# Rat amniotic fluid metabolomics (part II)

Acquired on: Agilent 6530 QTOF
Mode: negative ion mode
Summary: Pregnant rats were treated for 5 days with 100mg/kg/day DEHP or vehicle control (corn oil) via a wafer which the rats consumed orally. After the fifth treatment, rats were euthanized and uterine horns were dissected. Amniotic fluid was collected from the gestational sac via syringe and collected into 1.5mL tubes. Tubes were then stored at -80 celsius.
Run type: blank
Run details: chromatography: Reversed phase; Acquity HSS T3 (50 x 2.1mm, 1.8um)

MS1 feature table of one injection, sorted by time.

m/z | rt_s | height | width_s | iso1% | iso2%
341.214 | 1326 | 4.1e3 | 4 | 30 | -
602.302 | 1326 | 2.4e3 | 4 | 30 | 37
544.268 | 1326 | 5.5e3 | 3 | 24 | -
576.204 | 1326 | 2.6e3 | 3 | 51 | -
528.311 | 1326 | 2.3e3 | 5 | - | -
953.564 | 1326 | 2.0e3 | 4 | - | -
529.337 | 1326 | 1.8e3 | 6 | - | -
718.287 | 1326 | 1.5e3 | 3 | - | -
568.268 | 1327 | 5.1e3 | 3 | - | -
977.565 | 1327 | 2.6e3 | 2 | - | -
503.298 | 1327 | 2.4e3 | 2 | - | -
592.271 | 1327 | 2.4e3 | 2 | 32 | -
600.204 | 1327 | 1.7e3 | 4 | - | -
323.255 | 1327 | 1.4e3 | 7 | - | -
273.186 | 1327 | 2.0e3 | 4 | - | -
439.341 | 1328 | 6.7e3 | 8 | 30 | -
269.212 | 1328 | 3.3e3 | 6 | - | -
571.472 | 1328 | 1.5e3 | 7 | - | -
361.238 | 1328 | 1.4e3 | 6 | - | -
614.339 | 1329 | 4.8e3 | 6 | 39 | 10
527.303 | 1329 | 3.0e3 | 4 | - | -
947.614 | 1329 | 2.6e3 | 3 | 54 | -
671.292 | 1329 | 2.3e3 | 4 | 41 | -
471.347 | 1329 | 1.5e3 | 3 | - | -
115.956 | 1329 | 1.4e3 | 7 | - | -
339.254 | 1329 | 9.5e3 | 7 | 25 | -
794.591 | 1329 | 5.3e3 | 4 | 54 | 15
451.335 | 1329 | 3.5e3 | 5 | - | -
600.284 | 1329 | 1.7e3 | 8 | - | -
437.326 | 1330 | 8.0e3 | 6 | 29 | -
555.312 | 1330 | 4.3e3 | 4 | - | -
375.254 | 1330 | 4.1e3 | 4 | 29 | -
213.186 | 1330 | 2.8e3 | 3 | - | -
357.216 | 1330 | 1.7e3 | 5 | - | -
159.947 | 1330 | 1.5e3 | 8 | - | -
367.246 | 1330 | 8.8e3 | 6 | 26 | -
257.212 | 1330 | 3.4e3 | 4 | - | -
551.390 | 1330 | 1.5e3 | 8 | - | -
271.226 | 1330 | 1.5e3 | 2 | - | -
382.263 | 1330 | 1.5e3 | 6 | - | -
413.256 | 1330 | 1.5e3 | 6 | - | -
580.316 | 1331 | 5.8e3 | 4 | 39 | 44
185.118 | 1331 | 4.1e3 | 3 | - | -
347.258 | 1331 | 3.5e3 | 5 | 28 | -
662.277 | 1331 | 1.7e3 | 3 | - | -
658.333 | 1331 | 2.7e3 | 4 | - | -
327.254 | 1331 | 2.7e3 | 6 | 24 | -
163.897 | 1331 | 2.5e3 | 7 | - | -
119.908 | 1331 | 2.3e3 | 5 | - | -
309.176 | 1331 | 2.0e3 | 7 | - | -
549.375 | 1331 | 1.9e3 | 8 | 44 | -
521.348 | 1331 | 1.6e3 | 10 | - | -
502.295 | 1332 | 6.3e3 | 3 | - | -
134.893 | 1332 | 4.9e3 | 6 | 17 | 46
164.926 | 1332 | 2.4e3 | 3 | - | -
457.334 | 1332 | 1.6e3 | 5 | - | -
381.260 | 1332 | 6.1e3 | 5 | - | -
128.950 | 1332 | 4.6e3 | 5 | - | -
369.244 | 1332 | 3.9e3 | 5 | 24 | -
98.939 | 1332 | 3.7e3 | 6 | - | -
242.944 | 1332 | 3.2e3 | 4 | - | -
117.929 | 1332 | 3.1e3 | 6 | - | -
512.279 | 1332 | 2.2e3 | 2 | - | -
459.314 | 1332 | 2.0e3 | 8 | 34 | -
363.254 | 1333 | 9.9e3 | 4 | 26 | -
481.351 | 1333 | 9.7e3 | 6 | - | -
461.327 | 1333 | 8.3e3 | 6 | 35 | -
351.254 | 1333 | 6.2e3 | 7 | 32 | -
407.279 | 1333 | 3.0e3 | 8 | - | -
321.243 | 1333 | 2.8e3 | 4 | - | -
485.332 | 1333 | 2.1e3 | 3 | - | -
436.315 | 1333 | 2.0e3 | 5 | - | -
449.322 | 1333 | 2.0e3 | 7 | 31 | -
607.456 | 1333 | 1.7e3 | 3 | - | -
535.364 | 1333 | 1.5e3 | 3 | - | -
469.332 | 1333 | 1.5e3 | 6 | - | -
670.289 | 1333 | 7.7e3 | 2 | - | -
676.304 | 1333 | 4.0e3 | 7 | - | -
598.291 | 1333 | 4.0e3 | 7 | - | -
738.278 | 1333 | 3.1e3 | 2 | - | -
958.671 | 1333 | 2.2e3 | 3 | 65 | -
604.317 | 1333 | 1.7e3 | 2 | - | -
974.670 | 1333 | 1.5e3 | 2 | - | -
956.663 | 1333 | 1.5e3 | 3 | - | -
860.601 | 1334 | 5.0e3 | 3 | - | -
613.266 | 1334 | 4.3e3 | 3 | - | -
533.376 | 1334 | 2.0e3 | 6 | - | -
525.373 | 1334 | 2.0e3 | 3 | - | -
467.197 | 1335 | 1.9e3 | 3 | - | -
655.349 | 1335 | 1.6e3 | 4 | 37 | -
400.213 | 1335 | 3.9e3 | 4 | - | -
271.228 | 1336 | 9.8e3 | 3 | 19 | -
544.339 | 1336 | 1.4e3 | 3 | - | -
947.612 | 1336 | 9.2e3 | 3 | 51 | 16
506.353 | 1336 | 2.7e3 | 6 | - | -
520.267 | 1337 | 2.1e3 | 4 | - | -
295.228 | 1337 | 5.4e3 | 4 | 22 | -
973.625 | 1337 | 2.8e3 | 4 | - | -
974.642 | 1337 | 1.7e3 | 3 | - | -
342.265 | 1338 | 4.7e3 | 3 | - | -
